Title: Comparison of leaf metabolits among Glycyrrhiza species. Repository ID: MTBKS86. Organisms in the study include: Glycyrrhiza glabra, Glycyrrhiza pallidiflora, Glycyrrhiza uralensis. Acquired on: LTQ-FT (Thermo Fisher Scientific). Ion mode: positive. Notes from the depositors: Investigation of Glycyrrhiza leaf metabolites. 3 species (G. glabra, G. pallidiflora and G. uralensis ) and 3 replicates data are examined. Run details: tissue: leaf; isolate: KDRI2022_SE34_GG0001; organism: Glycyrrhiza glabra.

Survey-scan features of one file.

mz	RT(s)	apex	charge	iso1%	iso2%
713.157	1454	1.8e5	1	23	-
529.249	1462	2.6e5	1	25	-
551.231	1462	2.3e5	1	24	-
406.207	1462	1.9e5	1	25	-
411.163	1462	1.8e5	1	16	-
287.110	1462	1.8e5	1	14	-
757.220	1474	1.3e6	1	28	8
757.181	1474	3.2e5	1	31	8
779.202	1474	3.2e5	1	29	7
757.205	1474	2.3e5	1	35	11
376.040	1478	1.5e5	-	-	-
595.166	1482	1.6e5	1	40	-
379.100	1484	2.0e5	1	13	-
376.038	1484	1.8e5	1	21	-
374.145	1485	2.8e5	1	12	-
307.093	1497	2.5e5	1	2	-
787.230	1505	3.3e5	1	34	12
411.163	1508	6.4e5	1	20	-
717.248	1508	2.0e5	1	35	-
712.293	1508	1.9e5	1	36	6
406.207	1511	7.3e5	1	24	3
794.382	1511	4.4e5	1	38	7
799.337	1511	3.5e5	1	39	8
376.038	1512	2.0e5	1	16	-
1005.323	1512	1.6e5	1	48	21
411.151	1512	1.5e5	1	15	-
595.166	1513	2.7e6	1	40	5
595.143	1513	4.5e5	1	38	4
617.148	1518	2.0e5	1	24	-
761.251	1518	1.4e5	1	26	-
376.038	1520	1.8e5	1	25	-
400.218	1522	3.1e5	1	20	-
405.173	1522	2.8e5	1	13	-
782.403	1522	1.4e5	1	31	-
581.151	1534	1.1e6	1	22	4
603.133	1534	1.8e5	1	24	5
581.128	1535	1.7e5	1	19	4
577.190	1549	1.7e5	1	24	-
619.164	1551	2.2e5	1	25	-
572.234	1551	2.0e5	1	34	-
614.208	1551	1.9e5	1	29	-
597.182	1551	1.7e5	1	35	-
497.200	1560	3.7e5	1	21	-
492.244	1560	3.2e5	1	27	-
376.038	1564	1.8e5	-	-	-
597.182	1586	1.0e6	1	42	5
619.164	1586	6.3e5	1	26	5
597.158	1586	2.0e5	1	33	4
602.245	1591	1.8e5	1	30	-
802.329	1598	1.6e5	1	37	7
565.156	1600	5.0e5	1	27	4
741.225	1604	3.5e5	1	43	8
376.038	1606	2.0e5	1	20	82
587.138	1630	5.9e5	1	22	4
1151.287	1632	2.2e5	1	60	25
584.129	1632	1.4e5	2	76	-
282.576	1635	1.8e5	2	34	-
565.156	1636	6.1e6	1	30	5
565.134	1636	1.2e6	1	31	4
1129.305	1636	4.6e5	1	55	18
282.572	1636	3.6e5	2	18	-
282.580	1636	2.6e5	2	23	-
282.582	1636	1.4e5	2	21	-
282.578	1639	2.1e5	2	28	-
602.245	1643	7.5e5	1	30	4
565.147	1643	3.1e5	-	-	-
585.218	1643	2.4e5	1	23	3
602.221	1643	1.5e5	1	37	-
607.200	1646	4.9e5	1	29	4
376.038	1654	1.7e5	-	-	-
376.038	1672	1.9e5	1	19	-
847.252	1676	5.1e5	1	41	12
658.235	1676	3.0e5	1	34	7
663.190	1676	1.8e5	1	36	7
869.234	1676	1.6e5	1	26	-
627.156	1682	1.9e6	1	23	4
649.138	1682	2.7e5	1	36	7
627.130	1682	2.7e5	1	29	3
607.200	1682	1.4e5	1	29	4
565.156	1684	4.9e5	1	25	-
602.245	1684	1.6e5	1	30	-
567.171	1690	1.0e6	1	24	3
589.153	1690	4.7e5	1	20	4
567.150	1690	1.7e5	1	24	-
681.167	1694	2.0e5	1	24	-
426.176	1695	2.0e5	1	29	-
579.171	1702	8.9e5	1	26	5
376.038	1702	2.0e5	1	19	-
601.153	1702	1.7e5	1	27	5
705.165	1707	1.8e5	1	28	5
700.209	1709	1.4e5	1	44	8
688.246	1712	1.5e5	1	30	7
376.038	1717	2.2e5	-	-	-
966.456	1719	3.1e5	1	40	13
378.035	1719	1.7e5	1	16	39
492.244	1721	1.1e6	1	28	2
497.200	1721	9.3e5	1	22	2
971.411	1721	2.2e5	1	51	15
492.228	1721	1.8e5	1	21	4
497.183	1721	1.6e5	1	22	5
